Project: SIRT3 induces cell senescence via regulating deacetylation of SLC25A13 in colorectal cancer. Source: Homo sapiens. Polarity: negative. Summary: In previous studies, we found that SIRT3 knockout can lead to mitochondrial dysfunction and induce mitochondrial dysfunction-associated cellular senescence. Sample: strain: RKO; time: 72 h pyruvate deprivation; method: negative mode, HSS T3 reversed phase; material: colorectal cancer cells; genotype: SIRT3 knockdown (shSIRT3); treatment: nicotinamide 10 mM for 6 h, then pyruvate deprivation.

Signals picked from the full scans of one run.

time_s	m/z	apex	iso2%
788	750.5391	2.4e5	-
788	227.2002	2.3e5	-
788	134.0579	2.3e5	-
788	89.0126	2.2e5	-
789	146.0536	2.3e5	-
789	160.0499	2.1e5	-
790	216.0874	1.7e5	-
791	376.2479	1.9e6	-
791	319.2265	1.7e6	-
791	317.2108	1.5e6	-
791	335.2216	1.3e6	-
791	690.3930	1.2e6	-
791	360.2532	8.2e5	-
791	388.2480	7.8e5	-
791	333.2059	5.0e5	-
791	360.2167	4.7e5	-
791	358.2374	4.2e5	-
791	420.2378	4.2e5	-
791	326.2687	3.3e5	-
791	432.1592	3.3e5	-
791	133.0123	2.1e5	-
791	126.0178	1.6e5	-
792	582.5081	9.5e5	-
792	370.2769	9.2e5	-
792	165.0175	7.7e5	-
792	349.2371	3.8e5	-
792	285.2424	2.6e5	-
792	200.0560	2.5e5	-
792	693.6200	2.1e5	-
792	599.4983	1.9e5	-
793	134.0453	1.7e6	-
793	326.2323	1.6e6	-
793	117.9172	1.6e6	-
793	142.9271	1.2e6	-
793	101.9319	1.1e6	-
793	312.2168	1.0e6	-
793	231.9303	7.8e5	-
793	377.2712	6.4e5	-
793	370.2220	5.1e5	-
793	98.9373	4.1e5	-
793	412.3052	4.0e5	-
793	640.3772	4.0e5	-
793	296.2218	3.1e5	-
793	365.2304	2.6e5	-
793	299.2580	2.3e5	-
793	281.2109	2.2e5	-
793	281.0655	2.1e5	-
793	152.0447	2.1e5	-
793	97.9294	2.0e5	-
793	207.0873	1.9e5	-
793	249.0980	1.9e5	-
793	201.0760	1.8e5	-
793	103.0018	1.6e5	-
793	228.0875	1.6e5	-
794	353.1990	1.6e6	-
794	324.2167	1.5e6	-
794	285.2059	1.3e6	-
794	314.2147	1.2e6	-
794	121.0501	1.1e6	-
794	690.6014	9.5e5	-
794	310.2012	8.5e5	-
794	132.0548	8.1e5	-
794	146.9200	7.2e5	-
794	283.1903	6.6e5	-
794	370.2946	5.9e5	-
794	284.2219	5.8e5	-
794	171.1009	5.3e5	-
794	590.3623	4.9e5	-
794	108.0184	4.7e5	-
794	133.9217	4.7e5	-
794	381.2301	4.5e5	-
794	434.3023	4.4e5	-
794	267.1955	4.3e5	-
794	338.2324	4.3e5	-
794	199.0960	3.9e5	-
794	149.0451	3.8e5	-
794	150.0290	3.5e5	-
794	100.9241	3.4e5	-
794	443.2458	3.0e5	-
794	354.2270	2.9e5	-
794	202.0715	2.8e5	-
794	187.0607	2.8e5	-
794	380.1646	2.7e5	-
794	130.9271	2.5e5	-
794	189.0766	2.5e5	-
794	237.0881	2.5e5	-
794	227.1035	2.4e5	-
794	161.0815	2.4e5	-
794	278.2113	2.2e5	-
794	174.0767	2.1e5	-
794	105.0439	2.0e5	-
794	119.0232	2.0e5	-
794	188.0925	1.9e5	-
794	182.0451	1.7e5	-
794	724.5238	1.6e5	-
794	162.0291	1.6e5	-
795	131.0346	1.6e6	-
795	157.0503	1.1e6	-
795	118.0392	1.1e6	-
795	186.0769	1.0e6	-
